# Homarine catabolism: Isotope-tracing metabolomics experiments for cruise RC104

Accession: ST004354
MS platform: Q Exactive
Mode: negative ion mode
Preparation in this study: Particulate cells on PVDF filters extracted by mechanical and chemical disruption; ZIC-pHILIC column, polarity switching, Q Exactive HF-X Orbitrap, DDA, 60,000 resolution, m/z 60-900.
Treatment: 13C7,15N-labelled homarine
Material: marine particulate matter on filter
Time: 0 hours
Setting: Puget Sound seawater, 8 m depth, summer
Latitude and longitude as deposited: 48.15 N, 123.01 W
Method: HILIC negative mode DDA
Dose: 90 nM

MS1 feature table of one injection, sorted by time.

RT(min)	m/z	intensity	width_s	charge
23.42	106.0158	2.5e4	20	-
23.42	199.0731	1.8e4	6	-
23.44	210.0778	3.1e4	39	-
23.44	101.9820	2.1e4	9	-
23.46	212.1318	3.1e4	34	-
23.46	151.0376	2.5e4	13	-
23.46	240.0886	2.4e4	18	-
23.48	106.0158	4.1e4	13	-
23.48	225.0887	1.8e4	7	-
23.50	94.9629	6.1e4	100	-
23.50	121.0588	4.3e4	26	-
23.50	200.0934	3.2e4	84	-
23.50	132.0304	2.4e4	15	-
23.50	218.1042	2.1e4	18	-
23.50	210.0513	1.8e4	9	-
23.50	234.0628	1.6e4	10	-
23.52	133.0589	6.9e4	57	-
23.52	204.0882	5.7e4	8	-
23.52	117.0289	3.8e4	24	-
23.52	271.0948	3.2e4	13	-
23.52	167.0646	2.7e4	8	-
23.52	110.0710	2.6e4	19	-
23.52	119.0432	2.5e4	8	-
23.52	227.0682	2.4e4	17	-
23.52	262.0944	2.2e4	16	-
23.52	188.0934	2.2e4	8	-
23.52	260.0786	2.1e4	10	-
23.54	164.9384	4.0e4	42	-
23.54	183.0667	2.8e4	42	-
23.54	146.0237	2.8e4	13	-
23.54	92.9660	2.2e4	36	-
23.54	143.0703	1.8e4	6	-
23.56	216.0522	3.9e4	19	-
23.56	153.0771	2.3e4	26	-
23.58	61.0364	4.7e4	13	-
23.58	134.9599	4.5e4	27	-
23.58	156.0557	4.4e4	46	-
23.58	82.0478	2.5e4	46	-
23.58	61.0204	2.1e4	19	-
23.60	158.0461	5.4e4	30	-
23.60	131.9903	4.7e4	19	-
23.60	149.0822	3.8e4	39	-
23.60	204.0520	3.2e4	37	-
23.60	163.0696	3.0e4	20	-
23.60	111.0381	3.0e4	30	-
23.60	193.0359	2.2e4	16	-
23.60	250.0943	2.0e4	22	-
23.62	212.8743	4.4e4	18	-
23.62	211.2788	4.4e4	21	-
23.62	198.9554	3.7e4	27	-
23.62	204.0771	3.5e4	22	-
23.62	259.0947	3.4e4	13	-
23.62	173.9767	3.2e4	20	-
23.62	138.9133	2.8e4	42	-
23.62	241.0839	2.4e4	47	-
23.62	192.0600	2.3e4	15	-
23.62	111.0268	2.3e4	12	-
23.62	80.0115	2.2e4	6	-
23.62	190.0807	2.2e4	7	-
23.64	147.0383	3.0e4	12	-
23.64	156.9074	2.6e4	17	-
23.64	202.0616	2.5e4	13	-
23.68	166.0534	3.3e4	20	-
23.68	112.0584	2.0e4	13	-
23.70	152.0342	3.5e4	13	-
23.70	186.0665	3.0e4	12	-
23.70	122.0541	2.9e4	14	-
23.70	240.0886	2.5e4	14	-
23.70	255.0997	2.4e4	29	-
23.72	106.0158	5.7e4	10	-
23.72	184.0620	5.5e4	48	-
23.72	229.0838	3.4e4	29	-
23.72	64.0053	3.1e4	23	-
23.72	204.0408	2.4e4	12	-
23.73	230.1042	3.7e4	35	-
23.73	169.0510	3.5e4	32	-
23.73	132.0385	3.5e4	41	-
23.73	161.0539	3.5e4	33	-
23.75	75.0187	2.3e4	18	-
23.77	89.9796	7.1e4	50	-
23.77	228.0885	6.0e4	74	-
23.77	146.0461	3.2e4	53	-
23.77	121.0143	2.4e4	15	-
23.79	90.0183	5.5e4	19	-
23.79	162.0775	4.8e4	58	-
23.79	215.0681	2.6e4	11	-
23.79	185.0558	2.2e4	12	-
23.79	218.1041	2.1e4	9	-
23.81	112.9843	3.8e4	65	-
23.81	126.0548	3.7e4	25	-
23.81	121.9984	2.9e4	14	-
23.81	222.0625	2.8e4	26	-
23.81	227.0572	2.4e4	12	-
23.81	111.0074	2.1e4	8	-
23.83	110.0711	1.9e4	9	-
23.85	188.9536	6.3e4	25	-
23.85	111.9878	4.3e4	32	-
23.87	117.0289	4.8e4	16	-
23.87	175.0252	4.4e4	27	-
23.87	124.0585	3.8e4	27	-
